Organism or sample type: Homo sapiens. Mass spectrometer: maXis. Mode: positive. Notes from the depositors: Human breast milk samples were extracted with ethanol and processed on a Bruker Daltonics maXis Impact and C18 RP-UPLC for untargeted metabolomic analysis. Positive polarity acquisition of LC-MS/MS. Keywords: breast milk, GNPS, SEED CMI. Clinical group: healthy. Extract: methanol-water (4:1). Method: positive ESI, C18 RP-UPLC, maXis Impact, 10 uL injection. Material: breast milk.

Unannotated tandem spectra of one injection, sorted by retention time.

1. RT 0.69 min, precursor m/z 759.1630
261.0317=17%
279.0393=46%
321.0488=65%
354.0899=7%
359.0260=7%
365.1115=18%
417.0498=37%
419.0475=13%
435.0595=51%
437.1027=8%
437.1494=7%
445.3556=7%
483.1010=100%
484.0995=14%
496.0559=8%
543.1229=10%
603.1399=60%
604.1326=8%

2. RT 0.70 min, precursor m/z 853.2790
200.0368=3%
204.0885=7%
205.0971=5%
321.0467=3%
343.0675=3%
349.0770=3%
351.0219=2%
362.1144=3%
365.1026=14%
366.1385=6%
459.5503=3%
508.1588=4%
511.1632=100%
512.1663=20%
513.1641=4%
514.1722=3%
576.5790=3%
851.0106=3%

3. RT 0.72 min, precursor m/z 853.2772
101.0564=4%
168.0648=4%
204.0871=21%
311.0457=5%
326.1215=4%
362.0898=11%
365.1154=22%
366.1375=11%
389.0621=5%
435.0545=5%
435.1209=11%
439.1300=5%
492.1140=5%
493.2230=4%
511.1652=100%
512.1674=29%
542.5653=6%
577.1979=4%

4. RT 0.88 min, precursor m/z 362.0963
87.0465=49%
127.0418=94%
145.0496=63%
158.0229=41%
161.0268=35%
163.0602=35%
179.0253=80%
185.0477=39%
189.0068=100%
191.0405=87%
201.0075=60%
208.9114=38%
219.0164=64%
272.0620=43%
300.9842=37%
327.2018=38%
347.0931=79%
353.0868=58%

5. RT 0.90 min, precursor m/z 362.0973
85.0291=80%
97.0263=33%
105.0333=62%
113.9988=34%
144.0340=45%
145.0512=35%
164.0235=36%
182.0306=70%
189.9194=42%
191.0399=48%
200.0421=100%
219.0189=35%
232.0726=35%
248.1201=31%
279.0399=59%
289.9432=31%
292.9539=36%
344.0796=37%

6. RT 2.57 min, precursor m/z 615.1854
280.0988=3%
301.0737=25%
302.0767=6%
323.0471=3%
337.1039=100%
338.1098=21%
339.1220=3%
344.1397=3%
362.9867=3%
380.8577=3%
380.9624=4%
399.0472=5%
404.0065=3%
480.3794=3%
486.9064=3%
538.9932=3%
581.0217=3%
613.1217=3%

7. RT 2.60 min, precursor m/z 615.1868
279.0338=4%
279.1051=5%
301.0740=34%
323.0632=3%
328.9347=3%
337.1057=100%
338.1061=19%
339.1053=3%
371.0717=6%
391.0243=3%
393.9969=4%
398.9974=4%
426.0475=5%
437.4125=4%
461.0495=5%
478.9890=4%
490.9662=3%
547.4631=3%

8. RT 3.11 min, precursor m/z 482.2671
105.0396=17%
131.0062=16%
151.9764=18%
152.9306=17%
152.9854=16%
217.0025=19%
234.9572=15%
248.9490=16%
304.9473=17%
316.3514=16%
318.0450=15%
321.9084=20%
336.9605=18%
352.0435=14%
370.1531=15%
375.0709=20%
407.8068=16%
482.2632=100%

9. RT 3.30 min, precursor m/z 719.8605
112.0862=54%
175.1213=38%
183.1486=100%
199.0691=40%
211.1418=65%
226.1539=45%
227.1049=30%
255.1059=43%
272.1383=34%
339.2417=31%
382.2616=34%
476.2826=48%
575.9456=36%
576.2609=77%
576.5946=33%
588.0109=82%
588.3440=61%
692.7219=35%

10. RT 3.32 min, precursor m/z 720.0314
102.0574=53%
112.0855=50%
115.0882=47%
129.1062=52%
183.1545=100%
184.1541=49%
211.1419=57%
248.1732=58%
254.1552=56%
431.7925=47%
575.9262=76%
576.2565=70%
576.9349=44%
579.0093=48%
591.2563=53%
692.7233=42%
712.0740=50%
715.7429=40%

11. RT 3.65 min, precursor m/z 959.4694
115.0517=5%
143.1199=8%
171.1205=7%
183.1507=25%
189.1234=9%
211.1437=15%
212.1494=10%
286.1788=100%
287.1778=15%
288.1854=7%
730.5607=7%
735.0903=6%
762.5446=5%
826.1284=6%
858.4091=8%
858.9014=9%
887.7048=6%
912.4258=6%

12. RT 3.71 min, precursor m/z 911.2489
86.0993=7%
171.1141=8%
183.1509=29%
183.2003=7%
184.1488=7%
211.1432=10%
233.1618=39%
274.1828=7%
286.1766=100%
287.1766=14%
320.1681=7%
330.1380=9%
569.2930=7%
680.8165=7%
682.9003=7%
774.5714=7%
811.7095=7%
816.1951=7%

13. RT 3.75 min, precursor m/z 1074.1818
86.0982=9%
87.0969=9%
98.0594=7%
172.0853=9%
189.1191=8%
211.1425=10%
244.0880=7%
286.1763=100%
287.1832=13%
365.1925=6%
500.3074=9%
714.3824=7%
812.3384=6%
877.0695=7%
883.4263=6%
923.6917=7%
928.9188=9%
940.4114=6%

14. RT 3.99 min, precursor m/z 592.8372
84.0832=21%
120.0804=30%
129.1016=24%
171.1134=23%
181.0974=27%
198.1248=29%
199.1098=25%
214.1295=22%
217.1322=47%
226.1194=100%
244.1650=55%
245.1293=39%
268.1317=21%
296.1729=24%
313.1981=25%
444.2350=23%
475.7872=25%
507.2216=34%

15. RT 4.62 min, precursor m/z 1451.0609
164.1082=12%
200.1317=13%
226.1144=14%
277.1918=100%
305.1866=96%
306.1872=34%
354.1719=21%
453.2455=15%
515.3193=55%
516.3229=18%
1436.8004=12%
1437.0549=44%
1437.3007=40%
1437.5580=55%
1437.8076=62%
1438.0515=32%
1438.3208=22%
1438.5852=20%

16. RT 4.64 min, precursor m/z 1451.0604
164.1086=27%
277.1909=87%
278.1971=12%
295.2028=9%
305.1853=100%
306.1887=18%
313.2050=16%
354.1723=14%
402.2457=12%
515.3218=59%
516.3240=19%
666.3551=10%
1437.0739=14%
1437.2920=31%
1437.5509=34%
1437.8066=30%
1438.0385=22%
1438.3007=16%

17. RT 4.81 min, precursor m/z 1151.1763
198.1236=28%
211.1430=60%
226.1189=100%
227.1068=28%
268.1674=37%
282.1824=31%
318.1429=50%
340.1650=40%
367.2337=29%
410.2380=35%
436.2533=32%
578.3140=33%
584.3066=35%
677.4065=28%
682.3690=33%
889.5464=46%
1030.5237=29%
1127.1525=33%

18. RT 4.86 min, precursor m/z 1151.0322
120.0808=29%
211.1453=62%
226.1183=100%
245.1280=39%
268.1684=51%
282.1861=29%
324.2266=32%
344.2007=29%
367.2346=35%
410.2384=38%
436.2599=30%
473.2359=40%
578.2960=27%
584.3064=54%
584.8088=28%
683.3722=29%
889.5422=29%
942.4937=39%

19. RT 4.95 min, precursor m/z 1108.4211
183.1488=16%
211.1456=19%
226.1198=69%
226.1557=10%
227.1227=15%
230.1207=13%
323.1707=10%
327.1635=11%
328.1636=9%
339.1994=14%
345.1773=100%
346.1792=23%
388.1699=10%
436.2589=45%
452.2881=10%
555.3130=10%
780.4280=19%
781.4282=9%

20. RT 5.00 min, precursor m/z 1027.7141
183.1490=72%
198.1240=20%
211.1423=51%
226.1182=100%
294.1858=20%
323.1725=46%
327.1630=21%
339.2047=28%
354.1770=22%
436.2547=52%
437.2607=17%
507.2272=23%
511.2841=22%
598.3030=18%
624.3806=17%
687.3860=18%
687.8802=34%
697.3583=17%

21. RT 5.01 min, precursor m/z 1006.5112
136.0752=20%
183.1486=35%
198.1222=14%
211.1447=33%
217.1369=14%
226.1197=100%
252.1107=13%
323.1705=37%
340.1614=14%
354.1782=21%
397.2170=13%
410.2399=16%
436.2528=21%
511.2877=13%
598.3000=17%
604.3414=13%
624.3676=14%
889.5342=12%

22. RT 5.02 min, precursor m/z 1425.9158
183.1495=28%
198.1234=24%
211.1422=30%
226.1192=100%
227.1226=18%
309.1541=21%
323.1704=31%
327.1656=24%
408.2597=27%
436.2549=71%
437.2588=22%
470.2382=20%
511.2844=21%
598.3060=27%
624.3680=32%
640.3740=19%
1059.6206=21%
1190.6670=21%

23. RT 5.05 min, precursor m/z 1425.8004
183.1480=38%
211.1443=40%
226.1192=100%
323.1726=24%
327.1664=18%
339.2035=18%
436.2556=78%
437.2559=21%
440.2525=16%
511.2866=29%
512.2936=15%
598.2995=21%
624.3693=28%
640.3693=16%
893.4965=17%
1016.3241=15%
1190.1763=15%
1354.4302=17%

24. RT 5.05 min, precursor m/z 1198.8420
183.1467=52%
211.1431=31%
226.1181=100%
257.1214=16%
323.1685=29%
327.1696=26%
339.2037=18%
388.1655=19%
436.2516=34%
470.2483=16%
598.2989=20%
624.3716=23%
640.3730=23%
687.3784=25%
687.8835=24%
721.4209=20%
1059.6155=19%
1143.6544=20%

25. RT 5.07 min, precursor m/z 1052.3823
183.1484=59%
197.1259=20%
198.1255=26%
211.1437=32%
217.1304=16%
226.1191=100%
227.1183=16%
268.1635=17%
280.1643=15%
309.1555=15%
323.1727=27%
327.1666=17%
354.1772=24%
410.2384=15%
436.2563=18%
448.2287=19%
453.2390=20%
566.3227=16%

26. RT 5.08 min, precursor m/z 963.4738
115.0863=14%
136.0748=17%
169.1350=18%
183.1488=53%
198.1227=31%
211.1434=32%
217.1339=17%
226.1176=100%
245.1298=12%
309.1568=13%
323.1722=21%
339.1982=15%
354.1784=15%
436.2545=17%
453.2462=16%
470.2425=13%
598.3037=14%
624.3713=13%

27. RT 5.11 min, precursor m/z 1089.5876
115.0851=20%
169.1311=19%
183.1512=39%
197.1266=20%
198.1231=23%
211.1436=27%
226.1178=100%
245.1275=17%
261.1219=15%
323.1721=32%
327.1668=17%
339.2019=28%
410.2367=20%
426.2301=18%
436.2523=20%
453.2449=18%
480.3188=16%
511.2894=15%

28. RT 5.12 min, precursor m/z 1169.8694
110.0702=26%
115.0854=26%
183.1501=84%
211.1437=69%
226.1188=100%
257.1233=35%
323.1690=41%
327.1670=31%
342.1826=26%
354.1756=30%
436.2558=62%
440.2493=25%
484.7894=45%
511.2852=38%
624.3721=30%
640.3769=38%
697.3717=29%
1059.6208=29%

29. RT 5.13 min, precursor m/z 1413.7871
115.0866=17%
129.1037=19%
198.1238=17%
211.1423=23%
226.1191=100%
309.1836=34%
323.1732=27%
341.1797=71%
342.1839=20%
354.1718=17%
436.2605=24%
552.3136=18%
624.3842=16%
682.3691=19%
887.4724=21%
1245.6743=27%
1246.6635=27%
1408.0824=18%

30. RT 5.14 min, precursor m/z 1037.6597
183.1490=47%
198.1236=20%
211.1439=58%
217.1338=17%
226.1201=100%
227.1217=14%
245.1291=15%
282.1796=15%
323.1738=24%
339.1987=14%
354.1809=17%
410.2386=16%
436.2535=20%
453.2511=17%
507.2266=13%
566.3267=14%
598.3087=14%
624.3793=14%

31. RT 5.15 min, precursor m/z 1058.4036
136.0743=17%
183.1473=37%
197.1260=19%
198.1246=30%
211.1424=37%
217.1301=17%
226.1208=100%
245.1250=15%
318.1474=17%
323.1732=32%
327.1658=17%
340.1660=16%
354.1780=15%
436.2536=22%
453.2475=16%
507.2223=15%
624.3720=23%
721.4193=15%

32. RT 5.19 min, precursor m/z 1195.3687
183.1480=34%
211.1433=45%
226.1185=100%
268.1269=40%
286.1404=35%
323.1715=37%
354.1776=18%
381.2139=37%
399.2200=26%
436.2555=41%
470.2436=18%
624.3645=25%
862.4835=16%
946.5255=18%
1059.6210=21%
1060.6299=18%
1143.6536=25%
1144.6497=15%

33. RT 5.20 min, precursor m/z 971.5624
115.0858=31%
136.0773=14%
155.1158=27%
183.1484=52%
197.1255=23%
203.1241=17%
211.1452=45%
226.1200=100%
280.1637=16%
323.1726=36%
327.1678=25%
354.1763=26%
410.2509=16%
436.2567=42%
507.2263=28%
511.2920=16%
624.3680=14%
863.4674=19%

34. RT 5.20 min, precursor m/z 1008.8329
86.0966=17%
169.1329=21%
181.0962=17%
183.1498=51%
198.1248=27%
211.1432=33%
226.1188=100%
226.1540=15%
227.1220=18%
233.1280=20%
268.1641=15%
323.1722=22%
426.2336=17%
436.2523=25%
453.2420=21%
578.3049=18%
624.3633=18%
697.3849=15%

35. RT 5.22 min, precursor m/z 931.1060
115.0898=17%
169.1330=30%
183.1516=30%
211.1455=40%
212.1433=24%
217.1320=18%
226.1192=100%
226.1559=21%
260.1111=16%
268.1644=25%
318.1445=20%
325.1864=16%
397.2255=19%
436.2524=17%
453.2358=21%
473.2301=18%
598.3055=17%
777.7655=17%

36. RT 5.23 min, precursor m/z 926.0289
110.0717=26%
157.0975=16%
183.1503=63%
198.1227=25%
211.1446=50%
226.1195=100%
243.1438=20%
245.1269=16%
268.1257=20%
323.1736=28%
339.1968=21%
354.1770=24%
365.2076=16%
436.2496=16%
453.2458=22%
470.2577=19%
507.2208=29%
697.3674=21%

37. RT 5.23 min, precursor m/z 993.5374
115.0876=20%
169.1337=23%
183.1494=57%
198.1256=19%
211.1434=69%
226.1197=100%
268.1330=32%
268.1633=21%
323.1735=25%
327.1680=20%
354.1746=31%
410.2425=17%
436.2564=31%
453.2426=24%
507.2248=17%
511.2845=30%
598.3042=23%
624.3719=36%

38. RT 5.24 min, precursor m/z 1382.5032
211.1445=30%
226.1182=56%
268.1641=37%
367.2341=47%
410.2397=40%
453.2421=37%
473.2386=30%
566.3294=36%
584.3049=38%
683.3667=29%
889.5571=32%
961.4727=33%
962.4833=31%
1167.6045=40%
1284.6921=42%
1285.6948=28%
1363.7289=100%
1364.7300=92%

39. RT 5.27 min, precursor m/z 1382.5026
211.1432=38%
226.1170=47%
244.1689=40%
268.1667=47%
367.2327=50%
410.2388=62%
460.2201=41%
465.2137=35%
566.3276=50%
578.2988=42%
584.3107=36%
682.3582=32%
736.3641=40%
1167.6063=42%
1284.6936=41%
1363.7262=100%
1364.7260=68%
1365.7375=40%

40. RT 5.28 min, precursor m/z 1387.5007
169.0983=33%
211.1435=50%
226.1194=100%
244.1656=58%
268.1665=34%
367.2321=47%
410.2402=67%
453.2411=34%
460.2170=26%
473.2371=35%
480.3105=33%
584.8096=27%
682.8645=26%
736.3697=44%
1167.6051=33%
1363.7227=69%
1364.7241=60%
1365.7192=53%

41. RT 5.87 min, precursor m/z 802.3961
95.0828=6%
151.0049=4%
153.0323=4%
170.0748=4%
220.0366=26%
221.0450=5%
226.1132=6%
250.0577=4%
331.0237=5%
337.2742=100%
338.2805=20%
351.8938=4%
430.1090=4%
555.8767=4%
556.3055=12%
604.3281=4%
689.0276=5%
704.9845=4%

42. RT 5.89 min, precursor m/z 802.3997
95.0817=5%
101.0733=6%
169.0179=7%
197.1061=5%
220.0359=47%
226.1183=8%
234.0006=6%
337.2729=100%
338.2747=17%
466.1448=5%
538.3244=5%
557.2888=6%
566.8004=5%
572.7175=6%
615.9913=5%
621.8350=6%
653.4041=5%
715.0453=5%

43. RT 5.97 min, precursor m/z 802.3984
106.0636=11%
140.0707=21%
152.0697=11%
188.0932=8%
220.0340=19%
294.0732=20%
337.2754=86%
338.2824=24%
339.3003=7%
350.1492=7%
538.2964=34%
556.3005=100%
557.3044=31%
568.2960=7%
586.3132=8%
587.3061=9%
604.3220=9%
802.3941=12%

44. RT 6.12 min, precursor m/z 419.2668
211.1012=14%
229.1127=18%
230.1080=2%
247.1216=56%
248.1263=8%
265.1315=100%
266.1368=9%
267.1318=4%
283.1472=7%
419.2692=2%

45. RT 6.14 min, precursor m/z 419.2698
104.9990=5%
211.0985=13%
212.9173=5%
216.0376=5%
229.1124=16%
247.1219=89%
248.1234=6%
265.1316=100%
265.1941=4%
266.1388=10%
283.1489=12%
284.1454=4%
314.0289=4%
342.0669=5%
362.9934=4%
366.9470=4%
387.0528=5%
389.1866=4%

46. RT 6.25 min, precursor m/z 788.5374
101.0197=4%
155.0102=5%
184.0722=100%
185.0852=5%
192.9507=4%
219.1129=3%
263.2384=5%
342.3097=4%
354.3102=5%
426.8165=4%
601.5251=5%
603.5376=32%
604.5382=14%
605.5579=11%
606.5461=4%
638.8812=5%
665.1164=3%
685.7220=3%

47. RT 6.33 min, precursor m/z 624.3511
337.2743=5%
393.9714=3%
413.9712=2%
415.9757=2%
455.9873=3%
475.9901=3%
477.9862=5%
540.0039=11%
558.0175=4%
570.3161=3%
622.0280=100%

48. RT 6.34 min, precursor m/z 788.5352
104.1063=3%
124.9964=3%
137.1344=3%
184.0737=100%
184.1465=4%
185.0712=9%
267.2615=3%
268.2793=4%
316.0312=3%
337.2729=4%
341.3044=4%
350.2675=5%
354.3093=3%
390.0891=3%
603.5349=30%
604.5407=20%
605.5490=12%
621.3151=3%

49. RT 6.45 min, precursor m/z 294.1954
95.0871=8%
112.9890=15%
121.0302=8%
131.0039=40%
132.0053=9%
147.0541=8%
149.0143=42%
167.0228=61%
187.0143=9%
239.1279=15%
240.1324=20%
257.1427=37%
257.2028=9%
258.1451=11%
258.2171=9%
265.0107=8%
275.1519=100%
276.1578=28%

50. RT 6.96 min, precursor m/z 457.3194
239.1316=16%
257.1418=27%
258.1461=4%
275.1535=100%
276.1570=15%
277.1826=9%
293.1630=47%
294.1646=5%
311.1743=6%

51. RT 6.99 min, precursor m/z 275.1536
128.9840=4%
129.0482=2%
143.0404=2%
151.1312=2%
161.0126=2%
193.0656=2%
194.0722=2%
206.0780=3%
214.0834=2%
214.9642=2%
219.0557=2%
233.1026=3%
239.1320=17%
257.1418=21%
258.1432=5%
265.1280=2%
273.1718=3%
275.1535=100%

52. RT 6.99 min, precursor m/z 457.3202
160.0092=2%
239.1338=15%
240.1359=6%
257.1430=38%
258.1415=3%
275.1525=100%
276.1558=22%
277.1857=8%
293.1632=70%
294.1668=9%
311.1767=8%
335.1850=2%
353.2056=5%

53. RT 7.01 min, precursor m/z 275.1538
97.9648=2%
106.0894=3%
109.0352=2%
133.0187=4%
146.0843=2%
149.1051=2%
151.0275=3%
177.0463=3%
189.0423=2%
190.1299=2%
239.1303=15%
253.0564=2%
254.9221=2%
256.2637=2%
257.1411=16%
258.1478=2%
261.1367=3%
275.1519=100%

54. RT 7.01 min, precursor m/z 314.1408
148.9609=8%
149.0583=43%
177.0031=6%
180.9931=7%
201.0287=8%
207.0848=7%
215.0419=10%
219.1754=8%
225.0446=7%
257.1427=21%
258.1465=16%
261.2198=8%
271.1126=7%
275.1507=100%
276.1464=7%
277.1991=12%
292.1323=10%
293.1618=50%

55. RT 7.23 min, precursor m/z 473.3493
112.0292=33%
131.0014=16%
149.0117=20%
167.0231=39%
217.1269=77%
223.0497=98%
267.1620=21%
285.1748=40%
285.2413=13%
286.1786=9%
303.1855=100%
304.1865=22%
321.1969=23%
322.2281=55%
322.7277=20%
359.2130=63%
360.2131=7%
377.2212=54%

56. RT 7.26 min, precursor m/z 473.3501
130.9995=30%
149.0137=27%
167.0228=30%
211.2052=13%
217.1250=38%
223.0507=89%
267.1624=27%
285.1718=25%
285.2402=14%
303.1870=100%
304.1906=24%
321.2019=14%
322.2286=48%
322.7306=20%
359.2121=50%
360.2121=18%
377.2211=45%
473.3464=24%

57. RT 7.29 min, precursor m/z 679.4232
184.0728=10%
267.1665=16%
285.1754=17%
303.1855=100%
304.1901=17%
321.1971=19%
341.2032=19%
342.2037=7%
359.2098=49%
360.2156=7%
365.1455=8%
375.2513=10%
377.2199=11%
395.1819=8%
569.4083=20%
587.4225=12%
643.4429=7%
644.4387=5%

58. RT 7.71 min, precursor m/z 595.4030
301.2037=3%
302.2079=2%
317.1800=93%
318.1817=19%
319.1839=3%
335.1910=100%
336.1946=22%
337.1935=3%
353.2000=4%

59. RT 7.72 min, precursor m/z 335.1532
131.0013=20%
140.9856=81%
143.0014=13%
155.0022=16%
155.9828=16%
157.0134=15%
163.0051=22%
165.0088=14%
170.9929=17%
174.9871=18%
185.0117=28%
189.0178=20%
191.0063=25%
209.0136=19%
317.1812=100%
318.1821=15%
319.1942=13%
333.1537=28%

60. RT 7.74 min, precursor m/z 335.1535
143.0035=14%
149.0129=14%
149.0573=15%
156.9827=14%
157.0180=20%
168.9930=14%
170.9962=26%
172.9891=14%
179.0348=16%
189.0029=20%
189.0393=17%
191.0376=15%
202.9845=13%
203.0188=16%
215.0199=16%
317.1789=100%
318.1852=22%
333.1500=24%
